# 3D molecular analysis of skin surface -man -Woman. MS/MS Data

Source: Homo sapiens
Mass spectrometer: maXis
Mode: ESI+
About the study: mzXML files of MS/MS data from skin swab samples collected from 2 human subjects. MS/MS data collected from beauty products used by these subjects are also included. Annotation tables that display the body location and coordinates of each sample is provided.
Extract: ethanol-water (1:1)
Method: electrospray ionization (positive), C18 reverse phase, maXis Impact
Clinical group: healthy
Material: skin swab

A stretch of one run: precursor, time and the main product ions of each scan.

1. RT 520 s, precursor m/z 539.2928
**top, 70-100%** 520.477 / 270.979
**high, 30-70%** 537.391 / 519.361 / 503.898 / 495.299 / 478.876 / 474.873 / 469.281 / 466.230 / 453.151 / 401.261 / 400.058 / 389.048 / 351.207 / 336.917 / 296.272 / 265.829 / 252.125 / 234.101 / 225.118 / 155.106

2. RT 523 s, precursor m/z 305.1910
**top, 70-100%** 303.141 / 285.285 / 106.013
**high, 30-70%** 303.112 / 292.048 / 289.208 / 217.964

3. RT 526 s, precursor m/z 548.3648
**top, 70-100%** 545.392 / 511.045 / 474.422 / 419.684 / 293.973 / 276.937 / 235.160 / 202.893
**high, 30-70%** 548.366 / 546.372 / 545.360 / 530.428 / 515.445 / 499.414 / 495.928 / 477.357 / 446.041 / 433.325 / 411.254 / 366.179 / 297.904 / 291.154

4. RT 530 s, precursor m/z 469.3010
**top, 70-100%** 467.262 / 467.167 / 466.371 / 425.357 / 375.191 / 247.858 / 175.163 / 148.815 / 117.061
**high, 30-70%** 467.369 / 466.956 / 452.389 / 427.297 / 405.173 / 393.240 / 357.870 / 265.968 / 226.952 / 195.139 / 182.231
**mid, 10-30%** 407.802 / 310.160

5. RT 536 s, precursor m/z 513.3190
**top, 70-100%** 511.427 / 511.337 / 444.864 / 312.259 / 309.991 / 285.231 / 225.285
**high, 30-70%** 511.244 / 491.135 / 476.974 / 459.725 / 458.045 / 447.302 / 378.335 / 374.740 / 361.902 / 353.958 / 322.091 / 284.241 / 235.141 / 179.038 / 176.070

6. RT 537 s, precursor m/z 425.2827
**top, 70-100%** 390.203 / 358.967 / 348.267 / 291.688 / 223.077
**high, 30-70%** 423.367 / 421.103 / 407.103 / 386.180 / 378.812 / 360.344 / 357.268 / 350.391 / 347.762 / 338.157 / 334.030 / 312.988 / 299.066 / 269.051 / 246.800 / 211.128 / 209.037

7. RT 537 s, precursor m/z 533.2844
**top, 70-100%** 531.355
**high, 30-70%** 531.659 / 296.265
**mid, 10-30%** 531.281 / 530.370 / 519.534 / 516.476 / 492.199 / 487.120 / 467.864 / 433.317 / 404.433 / 347.936 / 315.005 / 309.988 / 298.269 / 280.275 / 280.252 / 263.240 / 237.221 / 197.920 / 178.014

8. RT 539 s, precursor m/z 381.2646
**top, 70-100%** 379.330
**high, 30-70%** 335.217 / 320.262 / 315.012 / 312.006 / 298.955 / 268.206 / 233.147 / 191.021 / 154.133 / 136.005 / 135.007 / 91.057
**mid, 10-30%** 333.827 / 317.752 / 314.990 / 276.106
**low, 0-10%** 268.236

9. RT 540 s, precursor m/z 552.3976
**top, 70-100%** 550.635 / 315.277
**high, 30-70%** 548.847 / 534.646 / 534.520 / 534.460 / 515.816 / 490.245 / 479.234 / 477.701 / 465.272 / 328.279 / 314.275 / 281.266 / 280.273 / 276.268 / 263.249 / 254.184 / 221.223 / 199.093 / 183.176 / 154.126

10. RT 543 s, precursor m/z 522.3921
**top, 70-100%** 504.470 / 298.274
**high, 30-70%** 520.397 / 520.337 / 520.296 / 506.488 / 487.460 / 456.292 / 333.238 / 325.279 / 306.020 / 299.035 / 298.299 / 294.277 / 286.254 / 284.260 / 281.274 / 263.236 / 262.239 / 248.238 / 243.255 / 128.955

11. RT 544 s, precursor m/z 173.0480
**top, 70-100%** 145.081

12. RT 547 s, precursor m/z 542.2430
**top, 70-100%** 523.374 / 270.980
**high, 30-70%** 539.954 / 539.834 / 539.326 / 523.447 / 522.497 / 507.295 / 474.946 / 455.799 / 415.194 / 406.949 / 405.334 / 403.233 / 318.246 / 315.253 / 251.200 / 231.100 / 227.197 / 158.205 / 129.985 / 125.097

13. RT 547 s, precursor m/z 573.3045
**top, 70-100%** 571.445
**high, 30-70%** 570.322 / 542.858 / 542.338 / 518.981 / 435.154 / 392.885 / 382.991 / 377.264 / 325.986 / 324.891 / 321.232 / 320.013 / 319.198 / 315.012 / 297.200 / 287.968 / 270.974 / 236.982 / 220.186 / 216.917 / 135.007

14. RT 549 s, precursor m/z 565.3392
**top, 70-100%** 563.488 / 563.415 / 562.372
**high, 30-70%** 563.334 / 563.000 / 562.497 / 517.934 / 499.930 / 494.999 / 493.998 / 481.266 / 456.012 / 433.201 / 429.250 / 427.022 / 411.367 / 395.973 / 362.930 / 359.039 / 315.165 / 257.245 / 139.150

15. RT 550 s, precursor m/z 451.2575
**top, 70-100%** 449.359 / 315.009
**high, 30-70%** 451.253 / 449.326 / 449.193 / 423.357 / 413.360 / 413.287 / 386.063 / 383.311 / 381.293 / 342.041 / 310.812 / 270.971 / 244.231 / 216.196 / 135.005
**mid, 10-30%** 448.900 / 439.733 / 368.968 / 364.896 / 356.141

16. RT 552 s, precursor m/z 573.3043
**top, 70-100%** 571.448 / 570.486 / 570.329 / 551.961 / 504.441 / 442.303 / 425.222 / 418.913 / 410.209 / 317.180 / 291.192 / 246.063 / 198.114 / 155.086 / 135.021 / 106.869
**high, 30-70%** 571.326 / 553.463 / 542.343 / 505.441 / 390.439 / 275.098

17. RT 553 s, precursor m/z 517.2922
**top, 70-100%** 515.350 / 233.118
**high, 30-70%** 515.414 / 515.278 / 508.012 / 502.465 / 488.189 / 448.984 / 382.294 / 381.291 / 378.905 / 362.929 / 315.033 / 315.004 / 296.082 / 282.954 / 270.984 / 264.931 / 253.061 / 244.990 / 173.075 / 135.003

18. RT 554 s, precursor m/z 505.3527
**top, 70-100%** 313.303 / 127.149
**high, 30-70%** 503.378 / 502.331 / 487.310 / 464.221 / 437.232 / 372.993 / 317.178 / 315.016 / 314.324 / 300.996 / 256.280 / 255.264 / 249.148 / 235.205 / 197.227 / 189.059 / 155.185 / 155.066 / 139.152 / 112.051

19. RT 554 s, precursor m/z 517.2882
**top, 70-100%** 515.380 / 515.362 / 446.785 / 234.121
**high, 30-70%** 515.323 / 515.161 / 512.013 / 509.135 / 389.198 / 383.120 / 381.318 / 381.291 / 337.927 / 315.005 / 314.974 / 313.016 / 287.195 / 274.907 / 270.974 / 257.034 / 233.117 / 226.946

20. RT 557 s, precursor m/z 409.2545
**top, 70-100%** 270.977
**high, 30-70%** 394.275 / 375.233 / 340.253 / 245.121 / 243.202 / 231.096 / 228.752 / 217.116 / 135.002
**mid, 10-30%** 394.346 / 393.346 / 341.209 / 338.340 / 320.051 / 260.781 / 252.232 / 223.101 / 141.070
**low, 0-10%** 400.050

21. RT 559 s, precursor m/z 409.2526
**top, 70-100%** 339.153 / 271.020 / 135.005
**high, 30-70%** 407.255 / 407.197 / 407.159 / 392.230 / 363.301 / 342.902 / 339.945 / 329.249 / 321.078 / 320.051 / 296.897 / 270.975 / 264.756 / 262.036 / 255.985 / 245.064 / 225.931 / 161.020 / 141.129

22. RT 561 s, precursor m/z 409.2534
**top, 70-100%** 407.174 / 377.313 / 305.153 / 270.977 / 237.224 / 217.195 / 208.847 / 136.005
**high, 30-70%** 407.347 / 407.284 / 406.335 / 362.891 / 275.097 / 272.972 / 259.083 / 226.961 / 205.005 / 202.992 / 135.006 / 122.092
**mid, 10-30%** 240.027 / 177.923

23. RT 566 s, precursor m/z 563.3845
**top, 70-100%** 561.405
**high, 30-70%** 561.303 / 561.261 / 560.338 / 530.330 / 496.308 / 493.386 / 481.264 / 430.914 / 316.008 / 314.287 / 255.273 / 253.999 / 251.199 / 234.183 / 217.174 / 214.793 / 197.229 / 175.136 / 155.177 / 141.165 / 127.146

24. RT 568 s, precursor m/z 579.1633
**top, 70-100%** 164.923
**mid, 10-30%** 576.417 / 563.334 / 512.289 / 511.284 / 314.334 / 255.268 / 233.171 / 210.926
**low, 0-10%** 577.442 / 577.365 / 515.278 / 513.298 / 489.764 / 451.386 / 433.801 / 394.366 / 326.097 / 313.308 / 166.913 / 145.160 / 142.938

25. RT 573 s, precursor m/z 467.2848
**top, 70-100%** 465.372 / 465.255 / 465.175 / 464.783 / 464.281 / 421.124 / 381.128 / 292.736 / 289.137 / 262.923 / 218.100
**high, 30-70%** 458.195 / 437.990 / 265.969 / 261.962 / 227.144 / 221.058

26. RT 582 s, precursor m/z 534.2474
**top, 70-100%** 532.382 / 532.345 / 531.435 / 531.384 / 132.993
**high, 30-70%** 532.428 / 531.338 / 531.282 / 510.676 / 499.244 / 491.188 / 425.300 / 417.387 / 406.942 / 385.140 / 364.155 / 315.012 / 310.282 / 297.001 / 272.979 / 270.994 / 107.095

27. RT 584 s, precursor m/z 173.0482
**top, 70-100%** 152.930 / 141.041
**high, 30-70%** 105.062 / 94.879
**mid, 10-30%** 160.118

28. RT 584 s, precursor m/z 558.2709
**top, 70-100%** 556.366 / 556.325 / 135.002
**high, 30-70%** 556.516 / 556.473 / 556.419 / 555.530 / 555.375 / 549.985 / 549.346 / 514.287 / 513.275 / 493.220 / 493.109 / 491.943 / 277.165 / 270.982 / 261.154 / 226.952 / 113.130
**mid, 10-30%** 441.345 / 354.943

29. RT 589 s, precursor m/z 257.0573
**top, 70-100%** 255.187 / 255.163 / 183.093
**high, 30-70%** 211.115

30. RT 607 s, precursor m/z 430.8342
**top, 70-100%** 226.952
**high, 30-70%** 429.257 / 428.251 / 215.088 / 158.971
**mid, 10-30%** 429.317 / 429.199 / 428.173 / 415.429 / 415.262 / 387.260 / 365.120 / 229.815 / 226.901
**low, 0-10%** 295.188

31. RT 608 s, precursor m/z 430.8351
**top, 70-100%** 226.954
**high, 30-70%** 397.221 / 158.969
**mid, 10-30%** 429.324 / 429.259 / 429.244 / 429.178 / 428.294 / 359.170 / 324.938 / 320.868 / 318.974 / 266.079 / 227.955 / 159.972 / 145.859 / 111.904
**low, 0-10%** 253.044 / 227.114 / 227.072 / 227.009
